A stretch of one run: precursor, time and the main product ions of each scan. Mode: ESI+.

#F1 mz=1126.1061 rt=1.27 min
75.0270|5%; 115.0559|4%; 118.0645|6%;
130.0656|5%; 142.0604|8%; 144.0770|4%;
146.0568|11%; 159.0925|7%; 188.0683|82%;
189.0688|9%; 205.0963|100%; 206.1000|13%;
207.1176|4%; 227.0817|5%; 266.8583|5%;
429.1574|4%; 677.9632|3%; 724.0540|4%;
789.9865|7%; 790.9804|3%; 828.1403|4%;
915.6377|4%; 922.0103|24%; 922.1133|4%;
923.0152|9%; 959.7246|5%; 1113.0260|6%

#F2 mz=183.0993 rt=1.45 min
97.9697|18%; 105.0656|7%; 113.9652|11%;
123.0450|6%; 131.0798|6%; 136.0654|7%;
137.0532|8%; 137.1347|7%; 139.0904|9%;
141.9600|17%; 145.9276|6%; 159.9675|5%;
161.9436|6%; 165.0947|6%; 173.0631|8%;
181.0706|7%; 183.0975|100%

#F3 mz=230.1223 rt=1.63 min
105.0329|11%; 107.0865|9%; 113.9623|8%;
116.0690|19%; 118.0860|20%; 118.1105|7%;
128.9488|7%; 133.0744|9%; 138.0900|7%;
145.9251|14%; 149.0591|13%; 151.0363|8%;
154.0915|9%; 155.1163|18%; 156.0325|8%;
163.9401|11%; 181.9465|8%; 183.1120|100%;
184.1133|21%; 186.9498|8%; 193.1272|9%;
211.1069|6%; 212.0478|8%; 228.2369|8%

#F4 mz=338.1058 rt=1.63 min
156.0051|56%; 159.0845|47%; 167.0585|49%;
181.0866|84%; 183.1001|81%; 218.0713|44%;
232.8920|44%; 273.0549|47%; 278.1012|53%;
303.1184|56%; 336.3250|44%; 338.1010|100%

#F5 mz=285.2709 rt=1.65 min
93.0655|38%; 95.0864|34%; 97.0996|29%;
101.0577|30%; 103.0742|100%; 109.1008|29%;
111.0795|26%; 116.0776|29%; 117.0888|45%;
118.0890|29%; 121.1015|58%; 125.0947|59%;
125.1327|29%; 126.0552|26%; 126.1020|36%;
131.1026|30%; 133.9774|27%; 137.1324|26%;
143.0812|26%; 145.1194|27%; 149.1319|64%;
159.1403|53%; 163.1476|41%; 167.1409|47%;
177.1672|37%; 184.0552|29%; 184.9464|27%;
201.1831|42%; 215.2023|42%; 223.1298|37%;
229.2151|44%; 230.2147|30%; 243.2298|36%;
247.2408|36%; 283.1237|58%; 283.1873|27%

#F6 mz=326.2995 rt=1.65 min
95.0844|4%; 97.1026|6%; 98.9815|9%;
101.0613|6%; 103.0739|7%; 107.0870|5%;
109.0978|7%; 110.1031|8%; 115.0758|5%;
120.0807|5%; 121.9946|6%; 123.1148|8%;
135.1143|5%; 137.1347|4%; 145.1194|5%;
151.1440|4%; 157.0400|4%; 163.1482|4%;
166.9353|6%; 167.1409|5%; 200.9665|5%;
205.1965|5%; 215.2022|8%; 226.1364|5%;
227.2170|5%; 232.0767|5%; 241.2026|4%;
249.2587|8%; 251.9982|5%; 267.2671|27%;
268.2649|6%; 281.0568|4%; 285.2762|100%;
286.2809|21%; 303.2891|11%; 304.2863|5%

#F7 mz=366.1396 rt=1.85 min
130.0915|73%; 149.0811|62%; 195.0623|100%;
200.0937|51%; 209.0765|57%; 247.0956|51%;
266.0569|70%; 318.9983|54%; 335.9207|57%;
343.9704|51%; 349.2003|51%; 359.8578|65%;
363.6953|57%; 364.0483|41%; 364.2096|65%

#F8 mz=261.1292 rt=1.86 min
95.0456|4%; 95.0882|4%; 115.0538|4%;
119.0675|4%; 130.0597|4%; 151.0733|4%;
152.9854|4%; 159.1147|4%; 171.0966|4%;
178.0416|4%; 188.0687|6%; 202.0435|10%;
203.0442|4%; 205.0923|3%; 209.0275|4%;
233.0225|4%; 240.0367|4%; 244.1053|4%;
259.1063|3%; 261.1286|100%

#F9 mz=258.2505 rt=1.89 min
103.0756|49%; 111.1172|40%; 117.0886|49%;
129.0618|55%; 131.1014|36%; 133.0897|43%;
139.0786|47%; 140.1686|40%; 154.1286|53%;
163.1425|49%; 163.1602|40%; 179.1776|30%;
188.0732|47%; 201.1898|36%; 219.2095|45%;
237.2174|45%; 239.1197|47%; 239.1459|51%;
240.1407|47%; 241.0235|53%; 241.1488|51%;
258.2529|100%

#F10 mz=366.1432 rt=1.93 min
168.0856|21%; 182.0877|19%; 220.0638|24%;
221.0087|18%; 223.1122|21%; 229.9073|18%;
267.2713|18%; 269.1565|21%; 281.9777|18%;
304.1305|19%; 304.1548|19%; 346.8083|18%;
347.2268|20%; 349.0408|20%; 366.1402|100%

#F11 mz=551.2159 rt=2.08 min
110.0676|10%; 136.0773|8%; 151.0401|8%;
155.0729|9%; 166.9738|9%; 204.0872|10%;
231.0993|9%; 241.0110|9%; 248.1059|8%;
257.1018|10%; 265.1194|15%; 273.0451|8%;
275.0561|8%; 287.0973|100%; 288.0983|22%;
291.0837|14%; 337.1004|11%; 365.1406|14%;
366.1227|8%; 369.1457|8%; 372.1849|11%;
390.6976|8%; 413.2043|8%; 455.6714|8%;
472.8661|10%; 483.5482|9%; 487.2101|8%;
498.4693|10%; 519.7225|10%; 526.9884|12%;
531.1567|8%; 541.2296|8%; 543.5726|10%;
545.0383|9%; 546.5200|9%; 548.7532|8%

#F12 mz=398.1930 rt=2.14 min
110.0737|12%; 123.9986|6%; 131.9619|6%;
156.0736|6%; 186.0942|6%; 187.0556|7%;
201.1202|9%; 204.1437|7%; 225.1027|6%;
226.0911|6%; 233.0890|6%; 237.1006|6%;
240.1472|7%; 241.0385|6%; 245.1550|6%;
251.1233|5%; 264.1400|6%; 266.0758|7%;
268.0726|4%; 295.1202|7%; 305.6780|6%;
314.1056|6%; 315.0789|6%; 323.1122|7%;
333.1309|6%; 339.0830|6%; 345.1322|9%;
354.2022|9%; 355.0232|6%; 356.1944|7%;
368.0687|6%; 379.0623|7%; 387.0508|8%;
398.1904|100%

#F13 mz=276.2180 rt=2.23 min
100.0386|7%; 117.0306|7%; 120.0807|5%;
123.0421|6%; 137.0928|6%; 139.1091|8%;
149.0194|7%; 162.0397|8%; 173.1547|7%;
185.0843|7%; 200.0993|10%; 231.0149|7%;
234.9539|8%; 236.9909|7%; 251.0050|7%;
257.2420|23%; 258.0915|6%; 266.1379|7%;
276.2164|100%

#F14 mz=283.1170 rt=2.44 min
103.0747|10%; 105.0655|10%; 111.1151|16%;
116.0818|9%; 117.0886|12%; 120.0828|9%;
127.0795|8%; 137.0996|8%; 138.9801|10%;
139.1137|10%; 141.0881|9%; 141.1212|8%;
143.0621|9%; 144.1056|10%; 146.1245|8%;
149.1309|12%; 161.0667|8%; 173.1542|9%;
177.0535|8%; 177.1602|11%; 183.0710|10%;
183.1076|11%; 191.0579|10%; 201.1964|10%;
209.1195|9%; 211.0965|8%; 223.1416|10%;
229.2105|9%; 241.0141|17%; 241.1191|10%;
247.2442|18%; 253.0881|11%; 265.1383|15%;
267.1307|11%; 281.1325|34%; 283.1136|100%

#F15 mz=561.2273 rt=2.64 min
141.0691|8%; 157.0151|9%; 167.0668|14%;
181.0464|16%; 181.0848|8%; 185.0599|8%;
195.0320|22%; 197.0734|9%; 213.0453|25%;
217.0855|16%; 231.0508|30%; 233.0567|8%;
249.0613|12%; 269.1041|8%; 309.1245|8%;
318.1926|9%; 325.0741|8%; 327.1229|8%;
338.0958|9%; 343.0983|14%; 343.1338|8%;
371.1486|8%; 372.1389|8%; 385.1641|23%;
386.1689|9%; 387.1326|100%; 388.1378|10%;
405.1462|11%; 483.0632|8%; 486.0655|9%;
494.4825|8%; 501.5236|9%; 514.3023|10%;
529.7693|8%; 544.1986|8%; 559.3483|8%

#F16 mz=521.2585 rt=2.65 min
139.0574|8%; 163.0028|9%; 168.9604|8%;
171.0628|7%; 173.0029|9%; 177.0138|8%;
187.1048|7%; 189.0133|9%; 192.0072|9%;
201.0820|7%; 225.1418|7%; 226.1094|8%;
243.0618|8%; 254.0537|8%; 265.1430|7%;
295.1070|7%; 315.1111|9%; 327.0774|7%;
333.0915|7%; 337.1038|11%; 341.1772|10%;
348.1533|7%; 359.0773|7%; 361.1707|7%;
366.1379|9%; 438.1790|8%; 443.4678|9%;
461.8759|7%; 475.0216|8%; 480.0266|7%;
489.2573|8%; 490.7184|10%; 501.2787|13%;
505.6013|10%; 519.1334|9%; 521.2556|100%

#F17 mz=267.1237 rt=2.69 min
115.0530|6%; 116.0605|4%; 128.0608|4%;
129.0690|3%; 141.0688|4%; 144.0556|4%;
157.0636|2%; 159.0790|3%; 187.0751|5%;
189.0899|3%; 204.0757|2%; 219.1002|4%;
221.1162|2%; 231.1014|3%; 249.1116|100%;
250.1144|14%; 251.1148|2%; 265.1394|3%

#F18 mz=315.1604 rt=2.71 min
103.0535|11%; 105.0324|28%; 107.0490|8%;
115.0535|13%; 118.0698|7%; 119.0783|10%;
120.0798|13%; 123.0441|7%; 128.0622|11%;
145.0665|8%; 149.0595|24%; 150.0592|11%;
151.1441|7%; 153.0675|9%; 155.0856|8%;
165.0667|9%; 174.0503|7%; 185.0921|7%;
189.0869|8%; 193.0359|7%; 195.1031|7%;
196.0224|7%; 197.0620|8%; 199.0738|7%;
211.0744|21%; 215.1859|7%; 225.0907|37%;
227.0908|7%; 235.0784|9%; 237.0900|13%;
278.1143|8%; 279.1345|100%; 280.1396|34%;
295.1354|8%; 297.1472|12%; 300.1452|9%

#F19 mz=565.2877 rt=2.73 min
105.0716|3%; 147.0391|3%; 151.1025|4%;
152.0400|3%; 173.0969|3%; 175.0642|3%;
178.1157|3%; 188.1176|4%; 194.0898|3%;
224.1255|3%; 226.1122|3%; 251.1256|5%;
265.1363|3%; 265.1686|3%; 277.1570|3%;
278.1691|3%; 282.1373|3%; 323.1426|3%;
337.1050|4%; 338.1076|3%; 343.1002|6%;
350.2074|3%; 351.1978|3%; 383.1261|3%;
404.2128|4%; 425.2326|3%; 452.5485|3%;
464.2071|3%; 467.1245|4%; 509.3854|3%;
545.3076|8%; 548.1335|3%; 548.3137|3%;
560.2179|3%; 563.1345|16%; 565.2806|100%

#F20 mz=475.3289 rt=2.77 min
157.0823|7%; 159.0720|7%; 165.0883|6%;
167.9772|7%; 184.9463|6%; 191.0826|7%;
229.1149|7%; 251.2033|7%; 255.0878|6%;
297.1529|6%; 331.2435|6%; 343.1705|7%;
362.7372|6%; 372.2232|6%; 377.1878|6%;
388.7194|6%; 402.1891|7%; 414.1789|6%;
419.1381|6%; 445.9288|7%; 456.3397|5%;
457.0815|8%; 457.3025|6%; 461.0431|6%;
473.1688|9%; 475.3259|100%

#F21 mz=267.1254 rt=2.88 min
103.0536|6%; 111.0794|5%; 115.0536|17%;
116.0611|11%; 118.0651|5%; 119.0847|5%;
127.0525|5%; 128.0596|8%; 131.0491|8%;
131.0864|5%; 143.0463|5%; 144.0568|9%;
145.0581|8%; 157.0618|5%; 157.1021|5%;
158.8563|5%; 160.0840|5%; 161.0564|12%;
179.1111|7%; 187.0735|10%; 189.0898|8%;
204.0216|6%; 204.0772|10%; 209.0806|5%;
216.0851|5%; 219.0986|7%; 220.0971|5%;
229.0213|5%; 231.0973|11%; 235.0997|5%;
248.7810|6%; 249.1113|100%; 250.1135|8%;
250.1611|5%; 251.1791|7%; 265.1386|10%

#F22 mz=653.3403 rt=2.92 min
110.0655|4%; 120.0588|5%; 131.0456|4%;
137.0578|5%; 151.0342|4%; 167.0662|5%;
181.0448|6%; 182.0484|5%; 216.1409|4%;
219.0648|4%; 242.1606|4%; 263.1654|4%;
265.0232|5%; 267.1539|8%; 288.1469|4%;
297.1632|5%; 300.1868|4%; 311.1075|4%;
337.1012|19%; 339.1384|4%; 349.1109|4%;
350.1035|5%; 351.2036|5%; 353.1904|4%;
374.0705|4%; 397.1056|4%; 398.0927|4%;
419.1665|5%; 434.1637|4%; 452.1176|5%;
464.2760|4%; 466.6609|5%; 558.7323|5%;
641.1428|4%; 651.1583|10%; 653.3367|100%

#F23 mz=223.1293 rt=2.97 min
93.0712|7%; 97.0662|5%; 99.0428|9%;
101.0943|11%; 107.0689|12%; 111.1193|6%;
141.0196|5%; 141.9561|6%; 147.0417|10%;
153.0666|8%; 155.9977|5%; 163.1313|11%;
164.1396|6%; 173.1127|6%; 179.1070|5%;
189.1254|8%; 195.0717|7%; 204.1099|6%;
205.1229|4%; 207.1416|5%; 209.1554|6%;
214.1191|13%; 215.0608|6%; 221.1164|7%;
223.1284|100%

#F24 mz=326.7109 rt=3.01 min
107.0678|17%; 127.1107|8%; 137.0925|8%;
142.0885|9%; 163.1322|55%; 164.1347|13%;
165.1416|8%; 166.0678|10%; 166.0869|10%;
177.1102|9%; 185.0920|9%; 193.0938|10%;
199.1241|10%; 201.0900|8%; 203.0457|8%;
211.0777|11%; 219.0829|11%; 231.1624|8%;
233.1056|9%; 235.0081|9%; 237.0896|23%;
241.0847|8%; 265.2493|8%; 267.2683|32%;
282.1738|9%; 285.2782|84%; 286.2825|18%;
293.1187|32%; 303.2849|18%; 307.1617|8%;
309.1136|11%; 311.1266|100%; 312.1309|14%;
318.1932|16%; 318.6993|8%; 324.1815|11%

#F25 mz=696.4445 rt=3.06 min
110.0740|4%; 113.1003|3%; 119.0763|3%;
131.0694|5%; 133.0871|3%; 154.0201|4%;
177.1129|4%; 193.0943|4%; 197.1182|4%;
207.1062|3%; 213.0927|4%; 219.1416|7%;
235.1100|3%; 237.1532|4%; 245.0769|5%;
263.0753|5%; 263.1398|3%; 265.1594|6%;
283.1707|5%; 291.1654|5%; 337.1772|3%;
353.1989|3%; 354.2057|3%; 372.2235|3%;
449.4670|4%; 503.3019|4%; 505.1457|4%;
585.2061|4%; 635.4022|4%; 662.3948|4%;
676.3984|3%; 679.4122|35%; 680.4191|8%;
682.4233|4%; 686.3189|4%; 696.4379|100%

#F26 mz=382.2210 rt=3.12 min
133.0860|13%; 144.0744|16%; 161.1221|9%;
177.1089|10%; 185.1150|13%; 199.1243|8%;
210.1210|10%; 219.1171|9%; 229.0394|8%;
232.1256|12%; 253.0404|11%; 254.1387|8%;
276.1516|16%; 279.1697|8%; 282.1106|9%;
286.1623|8%; 298.1714|9%; 302.0980|7%;
305.1656|9%; 319.2003|7%; 321.1167|8%;
328.1026|11%; 362.2224|14%; 362.7209|20%;
365.2037|9%; 370.7322|18%; 371.2243|9%;
372.1960|9%; 373.2106|100%; 373.7146|20%;
374.2178|9%; 380.2299|16%; 382.2170|25%

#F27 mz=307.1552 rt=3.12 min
133.0720|6%; 141.0903|6%; 169.0533|5%;
169.1231|5%; 194.0233|6%; 199.0710|6%;
209.1251|6%; 245.0338|6%; 257.0569|6%;
268.1002|6%; 271.1609|5%; 305.1376|6%;
307.1508|100%

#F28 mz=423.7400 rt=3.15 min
100.0524|9%; 110.0676|10%; 121.0630|10%;
133.0858|16%; 139.0456|14%; 193.1227|10%;
197.0789|9%; 211.1050|10%; 230.1148|19%;
252.1248|13%; 254.1359|11%; 262.1320|11%;
263.1427|12%; 265.1432|9%; 315.6844|18%;
318.6612|16%; 333.9337|10%; 347.1692|10%;
348.3793|9%; 371.7015|18%; 394.2036|16%;
404.2304|23%; 405.2282|19%; 412.7432|21%;
413.2416|26%; 413.7414|17%; 414.9600|12%;
415.2206|100%; 415.7248|58%; 416.2258|18%;
421.2574|10%; 422.2272|14%; 423.7345|58%

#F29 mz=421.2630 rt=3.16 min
99.0437|9%; 122.0583|9%; 133.0832|18%;
173.0917|10%; 177.0534|10%; 177.1159|14%;
181.0497|9%; 186.0862|9%; 205.0880|11%;
219.1170|12%; 243.1050|12%; 263.1513|11%;
274.1417|12%; 275.0757|9%; 275.1747|9%;
281.1365|10%; 287.1555|15%; 292.1769|10%;
294.1740|10%; 305.1530|18%; 306.6837|11%;
311.1179|12%; 316.1529|9%; 322.1269|10%;
351.2053|9%; 382.7178|10%; 393.2030|14%;
404.2348|40%; 404.7326|45%; 412.7435|80%;
413.2475|45%; 414.2758|10%; 415.2230|100%;
415.7255|51%; 416.2218|16%; 419.2259|13%

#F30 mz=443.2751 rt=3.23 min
96.0522|5%; 100.0484|7%; 121.0629|5%;
134.0854|5%; 140.0767|5%; 145.1000|5%;
156.1964|5%; 222.1002|6%; 223.1563|5%;
233.0769|100%; 234.0771|18%; 235.0864|5%;
251.0835|5%; 259.0307|5%; 261.9765|6%;
263.1215|8%; 265.1137|5%; 269.1756|7%;
277.1471|5%; 335.1955|5%; 377.1953|5%;
383.2023|5%; 406.2420|5%; 407.2324|6%;
413.2243|6%; 423.2426|5%; 426.2504|8%;
428.1157|5%; 434.7579|5%; 435.2558|9%;
435.7513|5%; 437.1887|5%; 437.2296|10%;
437.7395|5%; 441.2010|8%; 443.2746|5%

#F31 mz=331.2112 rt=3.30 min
91.0547|8%; 105.0317|17%; 105.0634|7%;
113.0852|7%; 120.0783|8%; 129.0164|8%;
149.0574|20%; 149.0954|7%; 150.0534|7%;
157.0896|7%; 176.0626|7%; 181.0490|7%;
185.0840|8%; 229.0724|13%; 245.1551|8%;
246.0649|8%; 246.1397|9%; 256.1364|8%;
259.1248|7%; 261.1660|7%; 263.1231|7%;
264.1400|8%; 271.1546|11%; 277.1436|8%;
279.1870|7%; 295.1852|8%; 298.0992|8%;
329.1943|6%; 331.2076|100%

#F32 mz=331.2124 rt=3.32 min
105.0336|16%; 109.0271|6%; 110.1051|8%;
111.0773|5%; 121.0979|6%; 122.0669|5%;
127.1108|6%; 135.0425|5%; 135.0772|6%;
139.0714|6%; 149.0581|30%; 151.0380|6%;
151.1075|6%; 155.0852|6%; 172.0939|5%;
179.0616|5%; 188.1422|7%; 207.1088|6%;
225.1118|6%; 237.1498|5%; 247.1703|5%;
248.1180|6%; 259.1654|6%; 270.0921|7%;
272.0406|6%; 272.1587|6%; 280.1972|6%;
284.0877|6%; 288.1198|6%; 293.2143|6%;
295.1529|9%; 299.1512|12%; 301.0829|7%;
313.2156|6%; 329.1214|6%; 331.2093|100%

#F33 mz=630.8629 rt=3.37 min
111.0438|7%; 133.0819|12%; 155.0703|9%;
168.0905|8%; 183.1133|9%; 199.0627|7%;
205.0396|8%; 227.1148|8%; 234.1618|8%;
243.1186|13%; 277.0710|9%; 305.1554|9%;
339.2004|8%; 351.1841|10%; 365.1366|9%;
386.4177|8%; 393.2109|8%; 435.2205|8%;
437.2392|12%; 486.1132|8%; 505.2685|11%;
525.2786|16%; 532.3254|9%; 537.9594|9%;
567.6873|8%; 611.8508|8%; 617.9718|10%;
619.8727|20%; 620.3737|9%; 620.8675|13%;
622.3486|33%; 622.8419|29%; 628.3196|8%;
628.3770|46%; 628.8807|45%; 630.8596|100%

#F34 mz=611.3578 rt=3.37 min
105.0708|9%; 133.0812|9%; 151.0757|10%;
155.0579|10%; 177.1088|9%; 183.1229|8%;
209.1222|8%; 229.1237|8%; 231.1113|9%;
259.0979|8%; 271.1657|9%; 276.1253|8%;
285.1140|9%; 289.0959|9%; 295.1492|10%;
311.1354|8%; 331.1166|10%; 337.0966|12%;
348.1010|10%; 373.0903|9%; 376.1341|8%;
382.7255|8%; 472.2629|9%; 506.0480|9%;
532.2749|9%; 537.3094|9%; 567.3226|9%;
593.1873|9%; 599.8787|9%; 601.8378|9%;
608.3178|10%; 608.8537|9%; 609.3385|11%;
609.6769|10%; 609.8278|9%; 611.3549|100%

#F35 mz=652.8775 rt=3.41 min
107.0845|11%; 110.0697|12%; 129.0658|11%;
133.0831|17%; 183.1123|11%; 197.1229|12%;
198.0549|13%; 213.1088|12%; 250.1331|11%;
273.1219|12%; 311.1602|16%; 323.1883|12%;
333.1024|12%; 337.1051|23%; 338.1120|14%;
339.1019|12%; 393.2050|22%; 419.2229|18%;
437.2383|13%; 463.2357|14%; 481.2632|17%;
525.2883|12%; 570.7757|12%; 631.3558|13%;
636.3646|14%; 641.8748|38%; 642.3842|19%;
644.3529|49%; 645.3503|12%; 647.6282|16%;
650.3259|16%; 650.3934|75%; 650.9061|42%;
651.2024|12%; 651.3127|13%; 652.8697|100%

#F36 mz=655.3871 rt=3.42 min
110.0426|18%; 133.0834|38%; 145.0881|18%;
177.1101|58%; 199.0956|19%; 223.1356|19%;
247.0611|19%; 261.1328|27%; 268.1916|21%;
287.1469|18%; 309.1621|23%; 313.1026|31%;
323.1841|27%; 337.1024|26%; 351.2063|18%;
353.2129|20%; 376.1112|20%; 385.2346|19%;
391.1614|18%; 413.2528|19%; 422.2290|18%;
463.2550|18%; 478.1248|21%; 514.7305|18%;
515.3036|18%; 596.1014|28%; 598.5018|21%;
599.3241|27%; 624.3693|30%; 644.3574|37%;
644.8748|19%; 645.3431|22%; 652.3315|52%;
652.8740|98%; 653.3760|100%; 653.8776|62%

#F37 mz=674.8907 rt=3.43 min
109.0645|26%; 133.0853|14%; 169.0534|13%;
177.1064|13%; 193.1328|10%; 205.0910|9%;
217.1006|13%; 219.1031|9%; 221.0586|9%;
257.1496|9%; 259.1732|10%; 264.1565|11%;
283.1671|12%; 305.1568|10%; 310.1579|10%;
346.2083|9%; 351.2094|34%; 362.1594|12%;
395.3208|10%; 401.2247|9%; 409.1808|10%;
419.2248|16%; 481.2635|14%; 525.2873|13%;
633.3185|10%; 633.3586|10%; 652.3491|10%;
653.3377|16%; 655.3667|10%; 663.8946|34%;
664.3920|17%; 664.8973|12%; 666.3713|17%;
666.8743|30%; 672.4084|100%; 672.9093|81%

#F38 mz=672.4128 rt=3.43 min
118.0695|11%; 129.0744|11%; 133.0851|10%;
139.0809|13%; 177.1090|15%; 185.1167|11%;
199.0936|19%; 210.0741|10%; 219.1178|10%;
232.1229|10%; 317.1476|10%; 317.9443|12%;
329.1408|12%; 349.1687|11%; 357.2072|13%;
361.1599|11%; 371.1806|10%; 379.1828|11%;
393.2161|20%; 437.2338|13%; 438.2353|11%;
438.7701|12%; 477.2253|12%; 481.2668|15%;
590.3004|12%; 631.3787|11%; 635.3315|10%;
646.3688|14%; 663.8983|35%; 664.3962|31%;
664.8952|17%; 665.4423|10%; 666.3806|20%;
666.8735|34%; 667.3755|11%; 672.4119|100%

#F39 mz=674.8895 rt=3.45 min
95.0494|19%; 99.0427|19%; 133.0855|51%;
168.0930|19%; 169.0852|20%; 171.1016|17%;
181.0493|25%; 182.0456|19%; 215.1480|18%;
216.1524|18%; 227.1268|17%; 245.1347|19%;
261.0408|20%; 321.1676|19%; 331.1496|20%;
335.1772|18%; 351.2076|18%; 359.2163|18%;
363.1800|21%; 365.1335|35%; 414.1461|19%;
438.2336|32%; 455.4630|22%; 463.2480|24%;
469.1721|22%; 521.2006|19%; 525.3256|20%;
626.2232|18%; 650.1193|19%; 655.3664|22%;
664.4134|23%; 664.8214|18%; 664.8937|27%;
666.3760|60%; 672.4095|74%; 672.9106|100%

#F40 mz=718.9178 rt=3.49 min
133.0876|14%; 137.0578|8%; 144.0745|8%;
155.0691|8%; 163.0687|8%; 181.0487|12%;
199.0531|10%; 207.1175|8%; 221.1227|8%;
225.1299|9%; 262.1504|9%; 265.1429|8%;
277.1340|8%; 287.1556|8%; 292.1635|8%;
299.1143|9%; 305.1607|10%; 331.1731|20%;
332.1777|8%; 337.1167|10%; 343.0961|10%;
351.2427|9%; 365.1333|8%; 380.2070|8%;
393.2103|9%; 459.2755|9%; 500.2775|8%;
569.3134|11%; 583.3746|9%; 696.3499|8%;
707.9171|11%; 710.4039|25%; 716.4334|60%;
716.8796|9%; 716.9415|34%; 718.9110|100%

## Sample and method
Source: Homo sapiens
Mass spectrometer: maXis
Study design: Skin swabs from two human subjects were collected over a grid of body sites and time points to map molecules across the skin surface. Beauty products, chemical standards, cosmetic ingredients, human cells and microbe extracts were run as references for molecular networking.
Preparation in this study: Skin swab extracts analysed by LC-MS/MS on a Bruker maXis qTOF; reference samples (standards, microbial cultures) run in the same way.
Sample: material: skin swab
Data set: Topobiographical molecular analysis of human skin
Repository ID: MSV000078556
